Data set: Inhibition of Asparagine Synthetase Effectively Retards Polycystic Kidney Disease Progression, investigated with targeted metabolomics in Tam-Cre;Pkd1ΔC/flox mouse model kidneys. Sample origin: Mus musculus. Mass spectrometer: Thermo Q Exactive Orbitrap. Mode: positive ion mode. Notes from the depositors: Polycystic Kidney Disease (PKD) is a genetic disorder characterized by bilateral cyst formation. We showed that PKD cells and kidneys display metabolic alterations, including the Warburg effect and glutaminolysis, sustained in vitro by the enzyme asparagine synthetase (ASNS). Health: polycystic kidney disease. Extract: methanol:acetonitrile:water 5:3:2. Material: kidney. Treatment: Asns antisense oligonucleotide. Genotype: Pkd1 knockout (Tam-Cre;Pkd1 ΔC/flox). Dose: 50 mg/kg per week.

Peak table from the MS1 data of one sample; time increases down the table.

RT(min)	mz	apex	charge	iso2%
3.76	194.118	2.0e5	-	-
3.76	413.885	2.0e5	-	-
3.76	820.621	2.0e5	-	-
3.76	808.077	1.7e5	-	-
3.76	88.066	1.7e5	-	-
3.76	795.070	1.5e5	-	-
3.76	795.610	1.4e5	-	-
3.76	216.923	1.3e5	-	-
3.76	876.571	1.3e5	1	-
3.76	793.053	1.2e5	-	-
3.76	158.154	1.2e5	-	-
3.76	566.888	1.2e5	-	-
3.76	480.309	1.2e5	-	-
3.76	481.872	1.0e5	-	-
3.76	774.544	9.1e4	1	-
3.76	172.094	9.0e4	-	-
3.76	824.537	9.0e4	-	-
3.76	964.527	8.8e4	-	-
3.76	882.560	8.0e4	1	-
3.76	378.900	7.7e4	-	-
3.76	371.163	7.3e4	-	-
3.76	807.067	7.3e4	-	-
3.76	195.123	6.2e4	-	-
3.76	743.542	5.8e4	-	-
3.77	568.340	1.2e6	1	-
3.77	834.602	9.6e5	1	20
3.77	764.559	8.9e5	1	18
3.77	790.574	8.6e5	1	-
3.77	780.554	7.6e5	1	-
3.77	165.113	6.8e5	-	-
3.77	768.590	6.4e5	1	-
3.77	844.526	6.4e5	1	-
3.77	353.220	6.2e5	-	-
3.77	818.606	6.1e5	-	-
3.77	194.154	4.2e5	-	-
3.77	330.204	4.1e5	-	-
3.77	121.966	3.9e5	-	-
3.77	222.954	3.6e5	-	-
3.77	289.177	3.4e5	-	-
3.77	130.159	3.2e5	-	-
3.77	277.910	2.6e5	-	-
3.77	103.956	2.3e5	-	-
3.77	248.164	2.3e5	-	-
3.77	746.607	2.2e5	1	-
3.77	213.142	2.2e5	-	-
3.77	178.123	2.1e5	-	-
3.77	249.915	2.0e5	-	-
3.77	206.140	1.9e5	-	-
3.77	123.964	1.9e5	-	-
3.77	802.536	1.9e5	-	-
3.77	115.123	1.9e5	-	-
3.77	572.335	1.7e5	-	-
3.77	848.558	1.6e5	-	-
3.77	150.128	1.6e5	-	-
3.77	510.356	1.5e5	-	-
3.77	798.542	1.5e5	-	-
3.77	188.024	1.5e5	-	-
3.77	182.190	1.3e5	-	-
3.77	122.097	1.2e5	-	-
3.77	84.510	1.2e5	-	-
3.77	822.566	1.1e5	-	-
3.77	342.264	1.0e5	-	-
3.77	748.529	8.3e4	-	-
3.77	340.394	6.2e4	-	-
3.77	742.574	6.1e4	-	-
3.77	720.554	5.8e4	-	-
3.77	200.972	1.4e6	-	-
3.77	230.140	1.3e6	-	-
3.77	118.086	1.1e6	-	-
3.77	182.962	6.2e5	-	-
3.77	221.994	4.1e5	-	-
3.77	226.216	2.0e5	-	-
3.77	115.574	1.0e5	-	-
3.78	241.204	1.2e6	2	-
3.78	101.011	6.0e5	-	-
3.78	354.932	5.9e5	-	-
3.78	315.929	4.8e5	-	-
3.78	92.005	2.7e5	-	-
3.78	103.087	1.8e5	-	-
3.78	113.518	1.1e6	-	-
3.78	332.916	9.5e5	-	-
3.78	334.912	7.7e5	-	-
3.78	412.740	7.2e5	2	-
3.78	291.890	6.8e5	-	-
3.78	211.011	5.2e5	-	-
3.78	307.900	4.5e5	-	-
3.78	293.885	4.4e5	-	-
3.78	370.246	4.3e5	-	-
3.78	145.981	4.0e5	-	-
3.78	410.724	3.8e5	2	-
3.78	182.022	3.7e5	-	-
3.78	125.972	3.5e5	-	-
3.78	413.738	3.1e5	-	-
3.78	142.984	2.8e5	-	-
3.79	101.509	1.5e6	-	-
3.79	289.889	1.5e6	-	-
3.79	100.011	1.5e6	-	-
3.79	161.970	1.4e6	-	-
3.79	120.026	1.3e6	-	-
3.79	145.954	1.3e6	-	-
3.79	143.981	1.3e6	-	-
3.79	112.517	1.2e6	-	-
3.79	185.983	1.2e6	-	-
3.79	181.014	1.1e6	-	-
3.79	151.035	1.1e6	-	-
3.79	185.997	1.0e6	-	-
3.79	108.518	1.0e6	-	-
3.79	430.250	8.8e5	-	-
3.79	101.012	8.3e5	-	-
3.79	68.993	8.1e5	-	-
3.79	95.044	7.7e5	-	-
3.79	69.994	7.5e5	-	-
3.79	78.999	7.1e5	-	-
3.79	190.978	6.8e5	-	-
3.79	504.714	6.5e5	2	-
3.79	438.298	6.2e5	-	-
3.79	291.885	6.1e5	-	-
3.79	131.021	5.9e5	-	-
3.79	120.526	5.7e5	-	-
3.79	163.965	5.7e5	-	-
3.79	327.918	5.6e5	-	-
3.79	83.536	4.9e5	-	-
3.79	92.006	4.9e5	-	-
3.79	102.509	4.5e5	-	-
3.79	94.547	4.1e5	-	-
3.79	380.240	3.9e5	-	-
3.79	83.038	3.8e5	-	-
3.79	208.015	3.7e5	-	-
3.79	157.988	3.7e5	-	-
3.79	114.525	3.4e5	-	-
3.79	133.975	3.3e5	-	-
3.79	380.742	3.2e5	-	-
3.79	153.959	3.1e5	-	-
3.79	70.991	2.9e5	-	-
3.79	133.030	2.9e5	-	-
3.79	326.937	2.7e5	-	-
3.79	270.605	2.5e5	-	-
3.79	304.300	2.4e5	-	-
3.79	189.489	1.8e5	-	-
3.79	140.962	1.5e6	-	-
3.79	133.530	1.3e6	-	-
3.79	117.960	1.2e6	-	-
3.79	133.033	1.1e6	-	-
3.79	91.009	1.1e6	-	-
3.79	184.485	9.4e5	-	-
3.79	379.243	9.0e5	2	-
3.79	112.967	8.8e5	-	-
3.79	187.981	7.7e5	-	-
3.79	175.492	7.2e5	-	-
3.79	91.006	7.1e5	-	-
3.79	94.546	7.0e5	-	-
3.79	118.028	6.7e5	-	-
3.79	121.023	6.2e5	-	-
3.79	113.528	6.1e5	-	-
3.79	432.251	6.0e5	-	-
3.79	332.911	5.7e5	-	-
3.79	96.515	5.7e5	-	-
3.79	132.032	5.7e5	-	-
3.79	286.892	5.6e5	-	-
3.79	424.759	5.4e5	2	-
3.79	417.740	5.3e5	-	-
3.79	133.031	5.1e5	-	-
3.79	114.559	5.0e5	-	-
3.79	134.530	4.7e5	-	-
3.79	176.492	4.7e5	-	-
3.79	390.727	4.6e5	2	-
3.79	130.035	4.3e5	-	-
3.79	152.047	4.2e5	-	-
3.79	271.917	3.9e5	-	-
3.79	93.503	3.7e5	-	-
3.79	158.972	3.4e5	-	-
3.79	271.894	3.2e5	-	-
3.79	414.773	3.1e5	-	-
3.79	412.260	2.6e5	-	-
3.79	137.964	2.5e5	-	-
3.79	122.547	1.5e6	-	-
3.79	167.013	1.4e6	-	-
3.79	108.023	1.3e6	-	-
3.79	422.762	1.2e6	2	-
3.79	153.993	1.0e6	-	-
3.79	92.504	8.6e5	-	-
3.79	131.023	7.3e5	-	-
3.79	409.743	6.2e5	2	-
3.79	129.525	5.7e5	-	-
3.79	402.735	5.3e5	-	-
3.79	794.600	5.1e5	-	-
3.79	123.040	5.1e5	-	-
3.79	119.515	4.9e5	-	-
3.79	163.984	4.8e5	-	-
3.79	206.020	4.4e5	-	-
3.79	154.979	3.9e5	-	-
3.79	423.740	3.6e5	-	-
3.79	214.946	3.0e5	-	-
3.79	415.772	2.9e5	-	-
3.79	160.984	2.8e5	-	-
3.79	118.017	2.6e5	-	-
3.79	403.735	2.6e5	-	-
3.79	91.028	2.5e5	-	-
3.79	261.465	2.2e5	-	-
3.79	506.361	2.0e5	-	-
